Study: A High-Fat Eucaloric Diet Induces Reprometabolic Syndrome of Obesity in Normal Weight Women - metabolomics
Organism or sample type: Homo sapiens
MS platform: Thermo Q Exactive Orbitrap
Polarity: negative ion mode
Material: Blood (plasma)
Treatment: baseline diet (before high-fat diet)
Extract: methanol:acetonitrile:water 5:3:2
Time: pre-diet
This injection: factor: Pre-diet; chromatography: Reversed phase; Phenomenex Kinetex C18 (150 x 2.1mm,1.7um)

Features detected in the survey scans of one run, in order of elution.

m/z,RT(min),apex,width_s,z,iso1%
844.608,3.78,5.0e4,5,-,-
87.842,3.78,3.9e4,5,-,-
285.084,3.78,4.5e5,2,-,-
129.975,3.78,1.1e5,2,-,-
102.955,3.78,1.0e5,3,-,-
252.904,3.78,8.8e4,2,-,-
167.020,3.78,7.2e4,3,-,-
105.018,3.78,6.5e4,7,-,-
161.935,3.78,5.1e4,4,-,-
144.066,3.78,4.8e4,4,-,-
242.176,3.78,3.5e4,2,-,-
802.562,3.79,4.6e5,2,1,48
248.961,3.79,4.3e5,2,-,-
180.972,3.79,4.0e5,2,-,-
804.577,3.79,3.6e5,3,1,50
91.002,3.79,3.3e5,2,-,-
173.056,3.79,2.8e5,1,-,-
750.529,3.79,2.6e5,3,1,46
128.958,3.79,2.3e5,3,-,-
918.549,3.79,2.1e5,2,1,55
210.044,3.79,2.0e5,1,-,-
806.592,3.79,1.8e5,2,1,44
316.948,3.79,1.6e5,2,-,-
330.964,3.79,1.5e5,2,-,-
145.923,3.79,1.4e5,4,-,-
844.534,3.79,1.3e5,2,-,-
94.509,3.79,1.3e5,2,-,-
274.886,3.79,1.2e5,2,-,-
98.938,3.79,1.1e5,4,-,-
830.594,3.79,1.1e5,2,1,53
932.565,3.79,9.2e4,3,1,57
102.018,3.79,9.2e4,2,-,-
857.676,3.79,9.0e4,4,1,51
342.873,3.79,8.7e4,2,-,-
185.915,3.79,8.4e4,3,-,-
86.284,3.79,8.3e4,1,-,-
894.549,3.79,7.9e4,2,-,-
846.548,3.79,7.6e4,3,-,-
102.931,3.79,7.4e4,4,-,-
320.891,3.79,7.1e4,2,-,-
142.928,3.79,6.9e4,4,-,-
747.568,3.79,6.4e4,2,-,-
130.050,3.79,5.8e4,3,-,-
142.050,3.79,5.3e4,25,-,-
91.842,3.79,4.7e4,1,-,-
266.919,3.79,4.5e4,3,-,-
538.316,3.79,3.8e4,2,-,-
564.331,3.79,4.3e5,2,1,27
196.022,3.79,3.3e5,1,-,-
588.332,3.79,2.8e5,4,1,30
101.932,3.79,2.6e5,4,-,-
262.976,3.79,2.3e5,3,-,-
387.115,3.79,2.0e5,1,-,-
524.279,3.79,1.6e5,2,1,25
71.012,3.79,1.6e5,27,-,-
342.000,3.79,1.5e5,2,-,-
480.310,3.79,1.2e5,4,1,30
154.995,3.79,1.1e5,1,-,-
636.351,3.79,1.0e5,3,-,-
461.965,3.79,9.8e4,1,-,-
634.335,3.79,9.3e4,3,-,-
159.040,3.79,8.8e4,2,-,-
137.023,3.79,8.5e4,8,-,-
341.109,3.79,8.5e4,2,-,-
359.990,3.79,6.0e4,2,-,-
216.062,3.79,6.0e4,2,-,-
202.047,3.79,5.5e4,1,-,-
264.935,3.79,4.6e4,1,-,-
401.131,3.79,4.6e4,3,-,-
113.925,3.79,3.6e4,3,-,-
835.534,3.79,3.2e4,2,-,-
138.019,3.79,3.0e4,3,-,-
194.988,3.80,2.0e5,3,-,-
117.054,3.80,6.8e4,15,-,-
276.992,3.80,6.1e4,3,-,-
189.016,3.80,4.8e4,3,-,-
344.980,3.80,4.7e4,2,-,-
115.002,3.80,4.6e4,23,-,-
368.986,3.80,4.5e4,1,-,-
84.989,3.80,4.1e4,2,-,-
342.998,3.80,3.7e4,3,-,-
872.565,3.80,3.2e4,3,-,-
347.004,3.80,3.2e5,4,-,-
155.990,3.80,2.5e5,2,-,-
172.997,3.80,1.4e5,5,-,-
203.082,3.80,6.7e4,2,-,-
140.034,3.80,2.9e4,2,-,-
348.001,3.81,2.3e5,4,-,-
142.974,3.81,2.2e5,4,-,-
764.546,3.81,1.2e5,7,-,-
476.279,3.81,1.2e5,4,1,27
170.006,3.81,9.1e4,1,-,-
209.004,3.81,8.5e4,4,-,-
478.295,3.81,7.9e4,4,-,-
680.415,3.81,4.3e4,3,-,-
506.326,3.81,4.0e4,3,-,-
164.071,3.81,3.7e4,2,-,-
351.998,3.81,3.5e4,2,-,-
156.990,3.82,3.0e5,3,-,-
578.347,3.82,3.0e5,4,-,-
602.347,3.82,2.7e5,4,1,42
348.998,3.82,1.0e5,4,-,-
198.931,3.82,9.3e4,9,-,-
786.530,3.82,8.7e4,5,1,45
223.020,3.82,7.8e4,3,-,-
648.351,3.82,6.4e4,3,-,-
834.529,3.82,6.1e4,5,-,-
652.384,3.82,4.3e4,3,-,-
138.970,3.82,4.1e4,5,-,-
810.531,3.82,4.0e4,4,-,-
199.170,3.82,3.9e4,9,-,-
84.021,3.82,2.4e4,2,-,-
185.118,3.82,2.4e4,2,-,-
241.092,3.82,1.1e5,6,-,-
131.070,3.82,5.8e4,24,-,-
116.971,3.82,4.4e4,2,-,-
156.944,3.83,1.4e5,5,-,-
165.018,3.83,1.2e5,5,-,-
187.119,3.83,7.8e4,5,-,-
114.948,3.83,5.7e4,6,-,-
344.006,3.83,2.2e5,7,-,-
171.102,3.83,9.3e4,11,-,-
213.085,3.83,8.7e4,6,-,-
146.024,3.83,7.1e4,15,-,-
217.046,3.83,6.1e4,6,-,-
650.367,3.83,5.7e4,4,-,-
114.055,3.83,5.6e4,6,-,-
171.138,3.83,5.3e4,29,-,-
227.101,3.83,4.0e4,2,-,-
239.078,3.84,4.3e5,14,-,-
500.279,3.84,3.1e5,4,1,32
127.050,3.84,2.4e5,8,-,-
187.097,3.84,2.1e5,5,-,-
88.039,3.84,1.0e5,4,-,-
201.957,3.84,7.6e4,6,-,-
640.294,3.84,7.1e4,6,-,-
638.278,3.84,6.8e4,5,-,-
221.082,3.84,3.3e4,1,-,-
297.153,3.84,3.2e4,2,-,-
119.034,3.84,4.7e5,14,-,-
171.067,3.84,3.9e5,8,-,-
131.081,3.84,3.3e5,7,-,-
221.121,3.84,1.9e5,12,-,-
172.062,3.84,1.4e5,19,-,-
190.073,3.84,9.5e4,5,-,-
143.070,3.84,9.4e4,27,-,-
210.078,3.84,8.9e4,2,-,-
225.089,3.84,8.5e4,4,-,-
213.090,3.84,6.9e4,11,-,-
196.062,3.84,5.4e4,8,-,-
241.145,3.84,5.0e4,6,-,-
113.023,3.84,4.7e4,14,-,-
200.057,3.84,4.4e4,4,-,-
325.185,3.84,4.1e4,3,-,-
182.950,3.84,3.5e4,3,-,-
160.024,3.84,3.5e4,3,-,-
269.213,3.84,3.2e4,4,-,-
159.067,3.85,3.8e5,19,1,10
147.067,3.85,3.6e5,9,-,-
144.056,3.85,2.7e5,10,-,-
146.071,3.85,2.6e5,8,-,-
135.066,3.85,1.0e5,5,-,-
171.498,3.85,9.9e4,6,-,-
158.071,3.85,9.3e4,8,-,-
184.062,3.85,8.5e4,5,-,-
204.089,3.85,5.8e4,8,-,-
143.035,3.85,5.6e4,11,-,-
203.057,3.85,5.2e4,1,-,-
159.113,3.85,5.1e4,4,-,-
237.089,3.85,4.7e4,10,-,-
129.045,3.85,4.6e4,7,-,-
224.094,3.85,4.3e4,3,-,-
66.016,3.85,3.9e4,22,-,-
552.331,3.85,3.8e4,3,-,-
135.038,3.85,3.5e4,5,-,-
116.923,3.86,3.4e5,5,-,-
281.249,3.86,2.5e5,6,1,23
134.071,3.86,2.4e5,9,-,-
299.099,3.86,2.2e5,13,-,-
198.078,3.86,1.5e5,9,-,-
164.082,3.86,9.9e4,21,-,-
279.233,3.86,8.8e4,6,-,-
123.066,3.86,5.6e4,10,-,-
556.353,3.86,4.4e4,7,-,-
299.045,3.86,4.4e4,12,-,-
116.936,3.86,4.3e4,15,-,-
305.198,3.86,4.0e4,4,-,-
241.085,3.86,3.7e4,4,-,-
134.054,3.86,3.6e4,11,-,-
232.869,3.86,1.4e5,10,-,-
81.044,3.86,1.2e5,25,-,-
157.086,3.86,8.0e4,16,-,-
191.093,3.86,7.5e4,21,-,-
227.202,3.86,7.3e4,8,-,-
100.925,3.86,5.0e4,14,-,-
108.044,3.86,4.9e4,9,-,-
203.030,3.86,4.9e4,6,-,-
302.964,3.86,4.1e4,9,-,-
201.135,3.87,1.4e5,4,-,-
110.071,3.87,6.6e4,6,-,-
